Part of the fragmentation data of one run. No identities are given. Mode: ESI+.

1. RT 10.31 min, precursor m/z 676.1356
117.092 / 56
123.042 / 100
137.057 / 41
175.133 / 46
195.099 / 43
197.079 / 56
209.078 / 37
237.109 / 35
255.119 / 61
329.154 / 77
341.157 / 35
366.233 / 36
389.249 / 65
409.263 / 45
419.259 / 43
424.268 / 44
424.770 / 35
438.286 / 38
447.291 / 71
453.287 / 49
453.795 / 35
467.305 / 36
482.308 / 38
505.330 / 64
511.329 / 43
563.373 / 42
621.415 / 65
674.576 / 37

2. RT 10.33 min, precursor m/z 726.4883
99.080 / 1
108.087 / 1
115.076 / 1
117.091 / 2
123.042 / 1
137.058 / 1
157.123 / 1
175.133 / 1
197.080 / 1
209.079 / 1
233.174 / 1
251.125 / 1
255.122 / 1
329.159 / 1
361.218 / 1
369.189 / 1
388.243 / 1
389.248 / 1
409.266 / 1
419.260 / 1
424.266 / 1
433.276 / 1
447.293 / 1
489.318 / 1
505.335 / 1
563.375 / 1
621.411 / 1
679.456 / 1
722.715 / 1
722.969 / 1
723.219 / 1
723.474 / 1
726.486 / 100

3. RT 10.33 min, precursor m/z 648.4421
99.081 / 1
108.086 / 1
115.075 / 1
117.091 / 2
123.042 / 2
137.106 / 1
166.128 / 1
175.133 / 2
181.084 / 1
197.079 / 1
209.077 / 1
233.175 / 1
237.111 / 1
255.123 / 1
313.197 / 1
329.157 / 3
331.208 / 1
351.224 / 1
380.244 / 2
389.248 / 2
409.265 / 1
438.285 / 1
447.290 / 2
448.294 / 1
467.306 / 1
496.324 / 1
503.320 / 1
505.334 / 2
563.374 / 2
621.413 / 2
622.421 / 1
645.538 / 1
648.437 / 100

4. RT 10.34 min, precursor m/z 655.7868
117.091 / 45
123.041 / 38
175.132 / 40
181.083 / 28
322.204 / 24
351.223 / 23
373.235 / 38
375.235 / 49
380.243 / 41
389.251 / 54
402.257 / 49
409.266 / 60
431.278 / 82
431.781 / 35
433.275 / 53
438.286 / 51
447.292 / 51
460.300 / 71
460.803 / 27
467.305 / 42
467.809 / 27
489.316 / 42
489.823 / 28
491.318 / 31
496.328 / 33
505.333 / 47
518.340 / 34
518.842 / 27
549.358 / 25
563.377 / 24
607.399 / 25
621.415 / 32
652.922 / 44
653.175 / 77
653.425 / 100
653.676 / 43

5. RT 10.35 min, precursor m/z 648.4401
108.086 / 1
115.076 / 1
117.091 / 2
123.042 / 1
175.134 / 1
195.100 / 1
197.079 / 1
233.174 / 1
255.120 / 1
313.201 / 1
329.157 / 1
331.209 / 1
351.223 / 1
371.240 / 1
380.246 / 1
389.250 / 2
409.266 / 1
409.767 / 1
438.288 / 1
447.293 / 2
448.292 / 1
467.308 / 1
487.319 / 1
496.327 / 1
496.831 / 1
505.334 / 2
525.346 / 1
563.378 / 2
621.417 / 2
645.536 / 1
648.439 / 100

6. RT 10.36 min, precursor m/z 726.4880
99.081 / 1
117.091 / 1
123.042 / 1
157.122 / 1
175.134 / 1
389.250 / 1
402.257 / 1
410.257 / 1
410.761 / 1
438.285 / 1
439.279 / 1
447.294 / 1
467.306 / 1
468.297 / 1
475.306 / 1
497.319 / 1
505.333 / 1
526.340 / 1
563.374 / 1
621.412 / 1
679.456 / 1
722.970 / 1
723.224 / 1
723.475 / 1
726.487 / 100

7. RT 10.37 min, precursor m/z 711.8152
87.045 / 1
108.086 / 1
115.075 / 1
117.092 / 2
123.042 / 1
157.124 / 1
175.133 / 1
186.123 / 1
197.080 / 1
209.080 / 1
233.172 / 1
237.108 / 1
255.120 / 1
375.237 / 1
381.187 / 1
389.248 / 1
405.244 / 1
409.263 / 1
417.263 / 1
431.276 / 1
446.285 / 1
447.290 / 1
453.295 / 1
467.306 / 1
505.329 / 1
533.344 / 1
563.378 / 1
621.411 / 1
637.413 / 1
663.117 / 1
663.448 / 1
679.460 / 1
709.464 / 1
711.812 / 100

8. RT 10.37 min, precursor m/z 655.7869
117.092 / 50
123.040 / 38
175.134 / 55
181.083 / 34
186.123 / 30
197.078 / 34
209.079 / 41
295.155 / 32
313.164 / 31
344.217 / 37
373.237 / 58
375.235 / 64
380.245 / 37
389.252 / 59
402.262 / 69
409.264 / 57
409.770 / 46
431.279 / 77
431.781 / 32
433.279 / 57
438.288 / 75
447.289 / 78
460.300 / 53
460.803 / 41
467.308 / 57
489.324 / 54
491.313 / 34
496.327 / 33
505.332 / 50
518.338 / 44
525.347 / 35
621.419 / 31
652.926 / 71
653.174 / 78
653.425 / 100
653.674 / 47

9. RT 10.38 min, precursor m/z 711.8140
81.032 / 1
87.045 / 1
99.081 / 1
115.076 / 1
117.092 / 2
123.043 / 1
137.059 / 1
157.123 / 1
175.133 / 1
181.084 / 1
233.174 / 1
255.121 / 1
380.244 / 1
388.240 / 1
389.250 / 1
405.244 / 1
417.265 / 1
433.275 / 1
446.285 / 1
447.293 / 1
463.288 / 1
475.306 / 1
475.807 / 1
504.325 / 1
505.333 / 1
533.348 / 1
563.376 / 1
621.415 / 1
637.412 / 1
663.452 / 1
679.458 / 1
695.455 / 1
709.473 / 1
711.812 / 100

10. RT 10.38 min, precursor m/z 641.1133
117.092 / 60
123.042 / 34
137.059 / 19
175.134 / 35
181.083 / 19
186.125 / 27
233.175 / 24
313.199 / 39
329.157 / 23
331.210 / 32
351.226 / 39
371.241 / 40
380.246 / 88
380.747 / 31
389.251 / 97
409.267 / 97
409.767 / 48
429.283 / 25
438.288 / 100
438.789 / 43
439.288 / 21
447.292 / 98
448.297 / 23
466.300 / 20
467.310 / 85
467.811 / 47
496.328 / 60
496.831 / 41
505.331 / 55
525.352 / 42
525.853 / 19
545.368 / 21
554.370 / 28
563.377 / 52
603.406 / 21
621.415 / 38

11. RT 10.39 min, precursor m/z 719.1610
81.032 / 40
117.092 / 57
123.041 / 40
133.087 / 38
175.133 / 50
352.215 / 43
380.244 / 54
381.234 / 71
389.251 / 81
391.229 / 56
409.266 / 60
410.258 / 69
410.760 / 38
417.264 / 38
431.279 / 39
438.289 / 67
438.791 / 47
439.278 / 100
447.294 / 52
467.305 / 56
468.297 / 70
468.801 / 43
489.320 / 46
496.328 / 55
497.318 / 93
526.343 / 66
555.361 / 61
555.864 / 35
563.373 / 35
584.382 / 39
662.782 / 85
663.112 / 69
663.447 / 66
679.454 / 38
717.138 / 48
717.473 / 42

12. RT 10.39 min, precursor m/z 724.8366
115.077 / 48
117.092 / 61
123.042 / 71
175.134 / 52
181.083 / 50
237.110 / 39
352.215 / 39
389.252 / 78
391.227 / 42
409.264 / 63
410.258 / 56
438.288 / 51
439.278 / 74
447.294 / 77
467.309 / 50
468.301 / 65
497.323 / 65
505.334 / 70
526.339 / 57
555.360 / 64
563.372 / 67
584.384 / 39
621.417 / 65
679.457 / 68
681.440 / 41
721.146 / 71
721.480 / 100
721.809 / 61
722.466 / 42
722.718 / 51

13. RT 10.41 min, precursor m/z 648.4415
117.092 / 1
123.042 / 1
175.134 / 1
197.080 / 1
313.199 / 1
329.159 / 1
331.211 / 1
351.225 / 1
371.241 / 1
380.248 / 1
389.253 / 1
409.268 / 1
409.769 / 1
438.290 / 1
438.791 / 1
447.294 / 2
467.310 / 1
467.811 / 1
496.329 / 1
496.833 / 1
505.334 / 2
525.350 / 1
554.372 / 1
563.377 / 1
621.419 / 2
622.427 / 1
648.441 / 100

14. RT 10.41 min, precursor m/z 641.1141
117.091 / 53
123.042 / 20
157.105 / 21
175.134 / 31
186.125 / 20
233.178 / 21
313.201 / 25
329.156 / 20
331.211 / 37
342.221 / 16
351.226 / 35
371.241 / 29
380.247 / 73
380.747 / 28
389.251 / 84
390.253 / 18
409.266 / 100
409.771 / 43
410.269 / 16
429.284 / 20
437.278 / 16
438.289 / 87
438.789 / 35
447.294 / 88
448.296 / 18
467.309 / 84
467.811 / 45
496.330 / 48
496.829 / 23
505.336 / 58
525.351 / 31
525.851 / 20
554.370 / 17
563.376 / 36
583.394 / 18
621.418 / 47

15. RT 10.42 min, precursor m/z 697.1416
87.045 / 1
99.081 / 1
108.087 / 1
115.075 / 1
117.092 / 1
123.042 / 1
137.058 / 1
157.124 / 1
175.133 / 1
181.085 / 1
313.198 / 1
389.252 / 1
395.250 / 1
419.266 / 1
424.271 / 1
438.284 / 1
447.293 / 2
453.292 / 1
467.307 / 1
477.304 / 1
482.317 / 1
505.333 / 1
511.336 / 1
540.357 / 1
563.377 / 1
621.419 / 1
648.442 / 1
648.775 / 1
651.432 / 1
679.458 / 1
697.139 / 100

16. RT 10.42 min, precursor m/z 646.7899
117.092 / 40
123.042 / 47
175.133 / 43
181.084 / 27
186.125 / 27
233.174 / 28
255.121 / 31
313.197 / 33
329.159 / 48
331.207 / 42
351.225 / 38
380.246 / 64
389.252 / 87
409.270 / 74
409.769 / 37
438.288 / 82
438.792 / 35
447.293 / 100
448.299 / 28
467.309 / 68
467.816 / 38
496.329 / 49
496.829 / 28
505.333 / 80
525.350 / 43
563.378 / 75
621.419 / 82
622.419 / 33

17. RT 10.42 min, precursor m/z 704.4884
117.091 / 100
123.043 / 53
137.058 / 37
175.132 / 43
255.121 / 47
329.159 / 40
347.203 / 45
380.245 / 70
388.244 / 77
389.252 / 56
405.247 / 57
409.270 / 54
417.264 / 91
417.768 / 35
438.290 / 49
446.284 / 87
446.790 / 40
447.294 / 79
463.289 / 51
467.308 / 55
475.307 / 65
475.807 / 48
482.312 / 39
496.330 / 44
504.326 / 79
504.832 / 45
505.333 / 53
525.352 / 47
533.349 / 61
562.370 / 48
621.420 / 37
648.107 / 73
648.441 / 84
648.776 / 54
700.956 / 63
701.461 / 44

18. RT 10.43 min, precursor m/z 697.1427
99.082 / 1
108.087 / 1
117.091 / 2
123.044 / 1
157.124 / 1
175.134 / 1
233.177 / 1
361.222 / 1
366.230 / 1
380.248 / 1
389.255 / 1
395.251 / 1
409.268 / 1
419.267 / 1
424.273 / 1
438.291 / 1
447.295 / 1
453.294 / 1
467.307 / 1
477.304 / 1
482.320 / 1
505.337 / 1
511.339 / 1
563.380 / 1
621.421 / 1
648.444 / 1
648.776 / 1
651.435 / 1
679.463 / 1
697.141 / 100

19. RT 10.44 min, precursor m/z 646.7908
117.093 / 51
123.043 / 53
175.135 / 36
181.083 / 30
186.124 / 32
197.080 / 30
255.121 / 31
313.199 / 48
329.160 / 52
351.229 / 37
380.248 / 63
380.749 / 30
389.254 / 83
409.271 / 67
409.768 / 49
438.291 / 68
438.788 / 37
447.297 / 100
448.298 / 35
467.313 / 72
496.330 / 53
496.835 / 38
505.335 / 71
525.352 / 36
554.372 / 29
563.379 / 74
621.422 / 97

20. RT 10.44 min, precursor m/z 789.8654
115.077 / 1
117.093 / 1
123.043 / 1
137.059 / 1
175.134 / 1
186.127 / 1
195.100 / 1
211.094 / 1
237.112 / 1
255.123 / 1
447.287 / 1
505.324 / 1
563.366 / 1
621.419 / 1
787.533 / 1
789.865 / 100

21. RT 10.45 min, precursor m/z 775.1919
99.083 / 1
115.077 / 1
117.093 / 1
123.043 / 1
137.058 / 1
157.124 / 1
181.084 / 1
195.100 / 1
197.079 / 1
209.079 / 1
223.093 / 1
233.176 / 1
255.119 / 1
395.253 / 1
439.276 / 1
483.307 / 1
497.327 / 1
504.329 / 1
533.348 / 1
726.492 / 1
773.517 / 1
775.189 / 100

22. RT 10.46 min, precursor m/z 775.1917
99.082 / 1
117.093 / 1
123.043 / 1
137.058 / 1
157.124 / 1
175.135 / 1
181.087 / 1
195.102 / 1
197.082 / 1
255.123 / 1
438.290 / 1
467.310 / 1
468.301 / 1
475.311 / 1
512.329 / 1
772.768 / 1
773.385 / 1
775.190 / 100

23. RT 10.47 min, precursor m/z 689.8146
117.093 / 72
123.043 / 41
137.058 / 29
175.135 / 36
197.080 / 33
313.200 / 32
329.160 / 74
361.222 / 41
366.230 / 50
380.250 / 47
389.254 / 34
395.254 / 77
409.269 / 61
419.263 / 68
424.274 / 77
424.774 / 40
433.281 / 35
438.289 / 61
438.791 / 39
447.295 / 61
453.295 / 100
453.798 / 43
460.304 / 37
467.311 / 66
477.306 / 52
482.316 / 83
496.332 / 49
505.336 / 39
511.337 / 45
525.355 / 38
535.345 / 32
540.356 / 46
569.383 / 33
651.431 / 31
679.465 / 38
687.593 / 43

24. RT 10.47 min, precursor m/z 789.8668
117.093 / 1
123.043 / 1
137.059 / 1
175.135 / 1
197.081 / 1
211.097 / 1
349.185 / 1
389.247 / 1
447.288 / 1
467.315 / 1
476.295 / 1
483.304 / 1
505.331 / 1
534.337 / 1
563.373 / 1
592.381 / 1
621.409 / 1
679.454 / 1
697.438 / 1
737.500 / 1
745.505 / 1
789.866 / 100

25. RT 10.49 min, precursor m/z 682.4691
99.081 / 1
117.092 / 2
123.043 / 2
137.059 / 1
157.124 / 1
175.134 / 1
181.085 / 1
195.101 / 1
197.081 / 1
209.080 / 1
221.116 / 1
255.123 / 1
375.236 / 1
389.257 / 1
402.259 / 1
431.284 / 1
433.281 / 1
438.290 / 1
447.295 / 2
460.298 / 1
467.311 / 1
489.324 / 1
505.337 / 1
563.376 / 1
607.403 / 1
621.423 / 1
678.948 / 2
679.196 / 1
679.455 / 2
680.960 / 1
682.467 / 100

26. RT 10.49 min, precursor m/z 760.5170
117.092 / 1
123.042 / 1
137.059 / 1
157.125 / 1
175.135 / 1
181.085 / 1
223.097 / 1
255.125 / 1
446.288 / 1
447.297 / 1
461.293 / 1
490.315 / 1
737.505 / 1
758.998 / 1
760.516 / 100

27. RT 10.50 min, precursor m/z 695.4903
117.093 / 99
123.043 / 100
137.059 / 65
195.101 / 61
209.077 / 59
223.094 / 63
329.161 / 59
361.222 / 67
389.253 / 86
395.257 / 80
409.269 / 82
419.264 / 77
424.278 / 96
424.775 / 59
433.279 / 85
438.290 / 68
447.291 / 77
467.306 / 61
477.314 / 75
482.316 / 75
482.818 / 75
505.337 / 74
511.336 / 61
563.376 / 78
593.391 / 72
621.424 / 97
651.432 / 71
679.461 / 96
692.227 / 68
692.468 / 84
693.456 / 58

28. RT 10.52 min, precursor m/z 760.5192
99.082 / 1
117.093 / 1
123.044 / 1
157.125 / 1
175.136 / 1
209.080 / 1
255.124 / 1
403.251 / 1
409.272 / 1
432.279 / 1
438.286 / 1
439.281 / 1
447.298 / 1
461.294 / 1
467.314 / 1
490.316 / 1
505.337 / 1
519.341 / 1
548.356 / 1
621.423 / 1
737.507 / 1
759.003 / 1
760.518 / 100

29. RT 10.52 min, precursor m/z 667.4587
108.087 / 2
115.076 / 1
117.092 / 2
123.043 / 3
137.060 / 1
157.124 / 1
175.135 / 1
181.087 / 1
197.081 / 1
209.083 / 1
255.123 / 1
329.160 / 1
351.228 / 1
380.250 / 2
389.253 / 1
409.271 / 1
429.288 / 1
433.281 / 1
438.293 / 2
447.299 / 2
467.312 / 2
496.337 / 1
505.341 / 2
525.355 / 1
563.382 / 2
621.425 / 2
622.426 / 1
667.457 / 100

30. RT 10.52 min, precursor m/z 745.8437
117.093 / 1
123.044 / 1
137.060 / 1
157.124 / 1
175.135 / 1
181.085 / 1
193.086 / 1
197.082 / 1
209.081 / 1
233.176 / 1
255.124 / 1
295.156 / 1
329.162 / 1
385.192 / 1
387.204 / 1
395.256 / 1
419.263 / 1
438.291 / 1
439.282 / 1
447.294 / 1
449.278 / 1
460.305 / 1
468.301 / 1
475.310 / 1
497.324 / 1
505.337 / 1
511.334 / 1
563.380 / 1
621.420 / 1
679.465 / 1
696.810 / 1
697.143 / 1
697.474 / 1
737.506 / 1
743.616 / 1
745.842 / 100

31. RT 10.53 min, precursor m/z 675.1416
117.094 / 72
123.043 / 68
175.136 / 49
181.085 / 45
195.102 / 44
197.081 / 46
313.202 / 39
329.161 / 65
371.246 / 52
373.242 / 65
375.240 / 53
380.250 / 61
389.253 / 67
402.263 / 84
402.764 / 47
409.270 / 88
409.772 / 39
431.281 / 95
433.280 / 94
438.292 / 82
447.298 / 93
460.305 / 94
460.810 / 41
467.314 / 83
489.325 / 100
489.828 / 43
491.322 / 56
496.333 / 62
505.340 / 67
518.348 / 48
518.849 / 40
525.353 / 54
547.366 / 56
563.377 / 48
621.424 / 52
665.453 / 46

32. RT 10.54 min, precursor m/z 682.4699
99.081 / 1
117.093 / 1
123.043 / 1
137.058 / 1
175.135 / 1
255.125 / 1
373.240 / 1
375.240 / 1
380.252 / 1
389.257 / 1
402.263 / 1
409.272 / 1
431.284 / 1
433.281 / 1
438.291 / 1
447.298 / 1
460.305 / 1
467.313 / 1
489.326 / 1
491.320 / 1
505.342 / 1
518.348 / 1
525.353 / 1
549.365 / 1
563.380 / 1
607.409 / 1
621.426 / 1
665.451 / 1
678.957 / 1
679.463 / 1
682.470 / 100

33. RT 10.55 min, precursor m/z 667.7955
117.093 / 2
123.043 / 1
137.060 / 1
157.122 / 1
175.135 / 1
195.102 / 1
197.082 / 1
233.177 / 1
313.201 / 1
329.161 / 1
331.212 / 1
351.229 / 1
380.248 / 1
389.255 / 2
409.271 / 1
409.775 / 1
438.291 / 1
438.795 / 1
447.298 / 2
448.303 / 1
467.313 / 1
496.335 / 1
496.837 / 1
505.341 / 1
506.346 / 1
525.356 / 1
563.384 / 2
564.384 / 1
621.427 / 1
667.794 / 100

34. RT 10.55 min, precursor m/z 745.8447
99.082 / 1
117.093 / 1
123.044 / 1
157.123 / 1
175.135 / 1
197.080 / 1
381.241 / 1
410.264 / 1
438.293 / 1
439.282 / 1
447.298 / 1
468.309 / 1
497.325 / 1
505.341 / 1
737.506 / 1
739.494 / 1
743.624 / 1
745.844 / 100

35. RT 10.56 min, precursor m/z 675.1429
117.093 / 76
123.044 / 56
137.060 / 58
175.134 / 48
181.085 / 42
197.082 / 45
255.123 / 58
313.203 / 39
329.161 / 51
351.229 / 46
369.191 / 44
371.243 / 38
373.242 / 54
375.240 / 52
380.249 / 54
389.258 / 63
402.262 / 81
409.269 / 77
409.772 / 38
431.284 / 89
431.785 / 57
433.283 / 71
438.293 / 77
438.795 / 39
447.298 / 86
460.305 / 92
467.314 / 100
489.325 / 79
491.324 / 54
496.335 / 86
496.837 / 38
518.851 / 40
525.357 / 43
547.366 / 37
621.423 / 49
673.574 / 52

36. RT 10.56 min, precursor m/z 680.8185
117.093 / 44
123.043 / 52
137.060 / 30
195.103 / 35
331.215 / 38
373.244 / 32
375.239 / 36
380.250 / 36
389.255 / 40
402.262 / 56
409.270 / 46
431.283 / 57
433.282 / 47
438.291 / 54
447.300 / 48
460.306 / 32
467.316 / 33
489.323 / 35
505.340 / 52
525.356 / 30
563.383 / 54
607.407 / 36
621.422 / 50
665.450 / 53
678.454 / 94
678.702 / 100
678.954 / 64
679.207 / 41

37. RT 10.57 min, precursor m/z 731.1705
108.086 / 1
117.093 / 1
123.044 / 1
137.059 / 1
157.125 / 1
175.137 / 1
181.087 / 1
197.082 / 1
211.099 / 1
233.177 / 1
255.122 / 1
329.163 / 1
388.248 / 1
389.257 / 1
405.253 / 1
409.272 / 1
446.289 / 1
447.298 / 1
496.335 / 1
504.331 / 1
504.836 / 1
505.340 / 1
533.352 / 1
563.381 / 1
621.424 / 1
682.138 / 1
682.472 / 1
682.804 / 1
728.497 / 1
728.625 / 1
728.746 / 2
728.998 / 1
729.256 / 1
729.497 / 1
729.623 / 1
731.169 / 100

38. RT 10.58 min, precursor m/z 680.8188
117.094 / 60
123.044 / 76
137.060 / 55
181.088 / 62
209.084 / 55
233.179 / 48
329.160 / 54
373.245 / 51
375.241 / 53
389.256 / 50
402.264 / 56
409.270 / 100
431.284 / 65
438.290 / 48
447.302 / 77
460.308 / 78
467.316 / 70
505.340 / 76
518.348 / 55
547.367 / 58
563.386 / 66
621.425 / 59
665.455 / 61
677.461 / 67
678.453 / 94
678.701 / 98
678.954 / 93

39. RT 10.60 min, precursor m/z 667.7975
117.094 / 1
175.136 / 1
313.204 / 1
351.230 / 1
371.246 / 1
380.252 / 1
389.257 / 1
409.273 / 1
409.775 / 1
438.293 / 1
438.796 / 1
447.300 / 2
467.316 / 1
467.819 / 1
496.338 / 1
496.838 / 1
505.342 / 1
525.356 / 1
554.377 / 1
563.384 / 1
621.427 / 1
667.797 / 100

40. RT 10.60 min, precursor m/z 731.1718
117.093 / 1
123.044 / 1
175.137 / 1
197.083 / 1
389.257 / 1
409.272 / 1
446.293 / 1
447.299 / 1
467.316 / 1
475.316 / 1
475.815 / 1
504.335 / 1
505.342 / 1
533.355 / 1
563.380 / 1
621.427 / 1
679.470 / 1
695.465 / 1
728.501 / 1
728.749 / 1
728.998 / 1
729.249 / 1
731.171 / 100

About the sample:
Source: Mus musculus
MS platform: maXis
Preparation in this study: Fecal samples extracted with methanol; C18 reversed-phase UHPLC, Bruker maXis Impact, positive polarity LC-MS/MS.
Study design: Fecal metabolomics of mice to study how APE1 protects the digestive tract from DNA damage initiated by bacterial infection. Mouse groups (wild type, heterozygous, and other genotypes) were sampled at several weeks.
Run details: extract: methanol; method: C18 RP-UHPLC, positive mode, maXis Impact; material: feces
Project: SEED Mouse Fecal
